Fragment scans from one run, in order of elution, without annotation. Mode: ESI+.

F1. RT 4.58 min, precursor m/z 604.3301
#Mass	relative abundance
73.0283	1
80.0542	2
87.0436	2
89.0594	13
102.0669	5
124.0798	5
131.0696	1
133.0848	26
134.0884	2
144.0761	2
146.0924	3
155.0975	3
166.0883	2
177.1104	11
178.1142	1
221.1361	2
601.3212	5
601.8223	3
602.3206	2
604.3297	100

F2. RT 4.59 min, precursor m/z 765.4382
#Mass	relative abundance
87.0439	12
89.0593	55
111.0435	6
113.0595	4
131.0693	7
133.0848	100
134.0882	8
137.0585	6
155.0690	8
175.0945	9
177.1105	40
178.1143	4
221.1358	7
239.1467	5
243.1194	5
283.1728	7
287.1458	4
327.1972	6
331.1712	6
375.1968	4
419.2241	5
463.2490	4
525.2833	5
569.3112	4
762.4021	18
762.9017	15
763.4033	6

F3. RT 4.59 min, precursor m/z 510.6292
#Mass	relative abundance
73.0294	5
87.0435	16
89.0593	92
90.0619	5
91.0464	5
95.0487	8
99.0427	5
102.0661	5
111.0434	13
113.0592	7
131.0694	7
133.0846	100
134.0882	5
137.0583	15
155.0694	9
175.0948	4
177.1103	26
195.1214	5
199.0954	5
239.1452	4
335.2330	7
393.2047	6
481.2552	6

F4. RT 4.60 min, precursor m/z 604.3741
#Mass	relative abundance
73.0302	10
80.0560	13
87.0458	13
89.0614	77
102.0693	29
111.0747	5
124.0825	27
131.0719	5
133.0878	100
134.0912	7
146.0958	10
155.1012	11
177.1146	34
221.1410	4

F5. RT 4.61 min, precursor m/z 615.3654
#Mass	relative abundance
87.0458	8
89.0614	62
102.0693	8
124.0825	8
131.0721	6
133.0879	100
134.0912	7
144.0790	29
155.1013	6
166.0924	17
177.1146	52
178.1176	5
188.1053	7
221.1414	16
265.1689	4
613.3455	4

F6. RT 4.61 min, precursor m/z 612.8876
#Mass	relative abundance
87.0456	8
89.0614	68
102.0693	10
124.0822	9
131.0723	6
133.0878	100
134.0912	6
144.0791	27
146.0959	4
155.1012	7
166.0925	13
175.0992	5
177.1146	54
178.1179	4
188.1058	5
221.1415	14
611.3334	10

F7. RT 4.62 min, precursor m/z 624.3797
#Mass	relative abundance
73.0300	6
80.0562	8
87.0458	8
89.0613	54
102.0691	20
124.0825	22
131.0722	6
133.0878	100
134.0916	5
144.0789	8
146.0957	10
155.1012	13
166.0924	6
177.1143	45
221.1410	9
373.1816	8
540.0120	5
622.0365	38

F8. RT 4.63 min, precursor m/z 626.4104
#Mass	relative abundance
73.0327	8
80.0592	10
87.0490	10
89.0648	60
102.0731	23
124.0873	25
131.0772	5
133.0928	100
134.0961	7
146.1013	11
155.1070	14
175.1053	4
177.1212	35
221.1494	5

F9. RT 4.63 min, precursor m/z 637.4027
#Mass	relative abundance
87.0492	7
89.0648	62
102.0731	8
124.0874	8
131.0767	6
133.0929	100
134.0963	7
144.0845	31
155.1071	6
166.0984	19
175.1055	5
177.1213	57
178.1249	5
188.1125	8
221.1496	16

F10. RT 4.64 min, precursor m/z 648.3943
#Mass	relative abundance
89.0648	3
133.0929	5
144.0844	3
166.0986	2
177.1215	3
188.1129	1
221.1497	1
645.3864	5
645.8871	3
646.3890	2
646.8898	1
648.3947	100

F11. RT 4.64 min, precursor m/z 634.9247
#Mass	relative abundance
87.0490	7
89.0648	61
102.0732	7
124.0870	9
131.0770	6
133.0928	100
134.0957	7
144.0843	27
146.1013	4
155.1068	6
166.0987	15
175.1055	4
177.1213	56
178.1245	4
188.1129	7
221.1500	16
265.1785	4
633.3700	7

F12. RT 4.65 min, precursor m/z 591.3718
#Mass	relative abundance
343.1970	100
344.2003	27
466.2764	8
467.2827	7
591.3711	19

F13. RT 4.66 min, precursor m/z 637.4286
#Mass	relative abundance
87.0527	7
89.0684	61
102.0775	7
124.0920	9
131.0821	5
133.0982	100
134.1017	7
144.0901	28
155.1138	6
166.1056	14
175.1124	5
177.1285	56
178.1325	6
188.1203	6
221.1583	15

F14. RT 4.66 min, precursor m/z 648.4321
#Mass	relative abundance
73.0357	7
80.0622	8
87.0525	10
89.0683	57
102.0772	22
117.1018	4
124.0921	24
131.0824	5
133.0981	100
134.1015	7
146.1071	12
155.1133	14
175.1126	5
177.1281	38
221.1582	7
645.4114	6

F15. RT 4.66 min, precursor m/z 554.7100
#Mass	relative abundance
73.0356	5
87.0527	21
89.0683	85
90.0714	5
91.0563	5
95.0584	6
99.0535	6
102.0772	5
111.0545	12
113.0699	12
124.0915	4
131.0827	7
133.0981	100
134.1019	7
137.0718	12
155.0835	9
177.1286	31
239.1707	5
287.1744	4
481.3036	5

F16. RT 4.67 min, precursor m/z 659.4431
#Mass	relative abundance
87.0527	7
89.0683	58
102.0771	8
117.1018	4
124.0924	8
131.0822	6
133.0982	100
134.1015	7
144.0900	33
155.1132	7
166.1051	20
175.1124	5
177.1284	57
178.1319	6
188.1201	9
221.1585	17
265.1887	5
657.4243	4

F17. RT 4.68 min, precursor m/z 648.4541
#Mass	relative abundance
73.0362	9
80.0629	10
87.0529	12
89.0687	71
102.0779	24
117.1027	4
124.0927	24
131.0829	6
133.0988	100
134.1023	6
146.1078	11
155.1140	13
177.1293	37
221.1597	6

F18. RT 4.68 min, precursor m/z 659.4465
#Mass	relative abundance
87.0529	8
89.0687	62
102.0776	6
124.0927	8
131.0829	5
133.0987	100
134.1020	8
144.0909	30
155.1137	6
166.1061	19
175.1133	5
177.1290	53
178.1326	5
188.1212	9
221.1595	17
265.1899	4
657.4269	5

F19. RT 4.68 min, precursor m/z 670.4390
#Mass	relative abundance
73.0363	2
80.0628	2
87.0528	3
89.0687	17
102.0775	6
117.1023	1
124.0926	7
131.0830	2
133.0988	35
134.1020	2
144.0907	3
146.1078	3
155.1139	4
166.1062	2
175.1138	2
177.1292	15
221.1595	3
667.4298	6
667.9312	4
668.4327	2
670.4388	100

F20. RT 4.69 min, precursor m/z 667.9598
#Mass	relative abundance
73.0361	6
80.0627	8
87.0529	11
89.0687	57
102.0776	22
117.1024	4
124.0927	23
131.0829	7
133.0988	100
134.1022	5
144.0908	5
146.1077	10
155.1140	14
175.1133	5
177.1292	42
221.1597	8

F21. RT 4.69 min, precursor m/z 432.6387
#Mass	relative abundance
58.0500	6
73.0362	42
80.0628	20
87.0533	15
89.0689	100
90.0717	8
102.0774	25
124.0920	17
131.0846	6
133.0988	77
134.1040	8
177.1290	22

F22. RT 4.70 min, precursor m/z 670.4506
#Mass	relative abundance
73.0342	8
80.0606	10
87.0506	12
89.0662	66
102.0748	23
111.0806	4
117.0990	5
124.0892	25
131.0790	6
133.0950	100
134.0985	7
146.1036	11
155.1099	13
175.1088	5
177.1241	40
221.1537	7

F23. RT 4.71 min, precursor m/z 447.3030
#Mass	relative abundance
73.0342	38
80.0605	21
87.0504	17
89.0662	100
90.0699	7
102.0747	34
111.0804	5
124.0892	22
131.0790	4
133.0950	92
134.0982	7
146.1036	6
155.1098	4
177.1241	27

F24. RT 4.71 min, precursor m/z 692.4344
#Mass	relative abundance
80.0601	1
87.0504	1
89.0663	9
102.0748	2
117.0991	1
124.0890	3
131.0790	1
133.0950	18
134.0985	1
144.0866	3
146.1038	1
155.1095	2
166.1013	2
175.1079	1
177.1242	9
178.1276	1
188.1159	1
221.1535	2
689.4251	6
689.9275	4
690.4287	2
692.4348	100

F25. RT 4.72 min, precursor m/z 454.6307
#Mass	relative abundance
73.0340	26
80.0606	14
87.0505	17
89.0663	100
90.0700	5
102.0747	29
124.0891	22
131.0781	5
133.0952	96
134.0981	7
144.0869	11
146.1040	9
177.1240	42
221.1534	10
305.1776	6
349.2080	12
393.2376	13
437.2654	15

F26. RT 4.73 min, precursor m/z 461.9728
#Mass	relative abundance
73.0330	39
80.0593	20
87.0494	17
89.0649	100
90.0686	5
102.0733	32
111.0790	5
124.0874	23
131.0772	5
133.0932	90
134.0967	6
146.1015	6
177.1215	26

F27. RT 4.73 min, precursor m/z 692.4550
#Mass	relative abundance
73.0329	6
80.0594	7
87.0494	10
89.0649	55
102.0735	20
124.0875	22
131.0776	7
133.0932	100
134.0969	7
146.1016	11
155.1074	14
175.1059	5
177.1217	39
221.1502	7
689.4161	5

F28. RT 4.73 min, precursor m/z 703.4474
#Mass	relative abundance
87.0493	7
89.0650	55
102.0733	6
117.0974	4
124.0876	7
131.0773	7
133.0932	100
134.0966	8
144.0845	32
155.1072	8
166.0990	20
175.1061	5
177.1218	59
178.1253	5
188.1131	11
210.1273	4
221.1501	17
265.1790	5
701.4280	4

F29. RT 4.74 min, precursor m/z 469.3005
#Mass	relative abundance
73.0329	22
80.0594	15
87.0494	13
89.0649	95
102.0733	28
124.0873	24
131.0773	6
133.0931	100
134.0966	5
144.0844	13
146.1021	12
166.0987	6
177.1215	47
178.1248	4
221.1497	9
305.1743	5
345.1632	9
349.2014	11
393.2300	14
437.2588	16
467.2738	6

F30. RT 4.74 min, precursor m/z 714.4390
#Mass	relative abundance
87.0491	1
89.0650	7
102.0731	1
117.0976	1
124.0875	2
131.0775	1
133.0931	14
134.0966	1
144.0848	4
146.1013	1
155.1075	1
166.0988	3
175.1057	1
177.1217	7
178.1254	1
188.1131	1
210.1272	1
221.1499	2
265.1782	1
711.4299	6
711.9315	4
712.4336	2
712.9360	1
714.4389	100

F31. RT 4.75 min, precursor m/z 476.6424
#Mass	relative abundance
73.0321	38
80.0585	20
87.0483	17
89.0639	100
90.0673	6
102.0721	34
111.0775	4
124.0859	26
131.0752	4
133.0915	100
134.0948	7
146.0997	8
155.1058	5
177.1196	30

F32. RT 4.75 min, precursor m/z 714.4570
#Mass	relative abundance
73.0321	6
80.0582	7
87.0483	10
89.0639	55
102.0721	20
117.0958	5
124.0859	22
131.0758	7
133.0915	100
134.0948	8
146.0997	11
155.1055	15
175.1034	6
177.1195	43
199.1334	4
221.1474	9
711.4210	7
711.9233	6

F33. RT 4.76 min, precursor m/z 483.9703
#Mass	relative abundance
73.0321	19
80.0583	13
87.0481	12
89.0638	89
90.0672	4
102.0722	28
124.0857	26
131.0755	6
133.0915	100
134.0947	7
144.0826	15
146.1000	11
166.0966	6
177.1194	46
178.1224	5
221.1473	10
305.1691	6
349.1975	12
393.2256	14
437.2535	13
481.2815	14
481.9442	6
482.2810	8

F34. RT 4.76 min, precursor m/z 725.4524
#Mass	relative abundance
87.0478	8
89.0639	53
102.0719	6
117.0959	4
124.0859	7
131.0757	6
133.0914	100
134.0948	7
144.0829	31
155.1057	6
166.0967	21
175.1037	6
177.1194	56
178.1228	5
188.1108	12
210.1245	4
221.1474	16
265.1750	4

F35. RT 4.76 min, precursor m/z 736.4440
#Mass	relative abundance
89.0639	4
131.0756	1
133.0915	8
134.0950	1
144.0828	4
166.0967	3
177.1194	5
188.1110	2
210.1248	1
221.1474	2
733.4343	6
733.9362	4
734.4399	2
734.9407	1
736.4441	100

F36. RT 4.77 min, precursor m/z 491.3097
#Mass	relative abundance
73.0311	31
80.0571	17
87.0468	16
89.0626	89
90.0660	5
102.0705	33
111.0759	4
124.0839	28
131.0732	5
133.0894	100
134.0930	7
146.0975	8
155.1031	6
177.1168	33
221.1441	4

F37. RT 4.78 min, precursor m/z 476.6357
#Mass	relative abundance
73.0309	36
80.0571	21
87.0469	18
89.0625	99
90.0656	5
102.0706	36
111.0761	6
124.0842	29
133.0896	100
134.0929	7
146.0977	7
155.1032	5
177.1165	30

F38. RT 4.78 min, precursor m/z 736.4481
#Mass	relative abundance
73.0310	4
80.0571	6
87.0468	10
89.0625	51
102.0704	18
117.0943	4
124.0839	22
131.0740	7
133.0895	100
134.0929	7
144.0807	4
146.0976	12
155.1032	15
175.1011	6
177.1167	45
199.1301	5
221.1442	10
733.4240	9
733.9258	7

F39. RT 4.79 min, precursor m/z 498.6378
#Mass	relative abundance
73.0310	19
80.0572	12
87.0467	12
89.0625	83
102.0705	24
124.0840	26
131.0737	6
133.0894	100
134.0927	6
144.0807	15
146.0976	12
166.0938	6
177.1168	48
178.1202	5
221.1440	10
305.1655	5
349.1927	10
393.2197	12
437.2469	13
481.2738	12
496.9466	5

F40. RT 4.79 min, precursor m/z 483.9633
#Mass	relative abundance
73.0314	24
80.0572	14
87.0465	13
89.0626	100
90.0663	4
102.0705	33
124.0843	29
131.0740	5
133.0896	98
134.0928	6
144.0803	12
146.0979	8
166.0934	5
177.1168	50
178.1210	5
199.0996	5
221.1444	10
305.1658	5
349.1918	9
393.2213	14
437.2449	10
481.2740	12
481.9377	13
482.2749	12

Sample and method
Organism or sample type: Homo sapiens
MS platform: maXis
Preparation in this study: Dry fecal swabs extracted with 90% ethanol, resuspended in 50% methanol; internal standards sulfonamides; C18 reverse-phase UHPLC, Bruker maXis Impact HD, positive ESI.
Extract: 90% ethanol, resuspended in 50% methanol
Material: feces (swab extract)
Method: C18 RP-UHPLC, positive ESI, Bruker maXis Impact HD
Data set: feeding study
Repository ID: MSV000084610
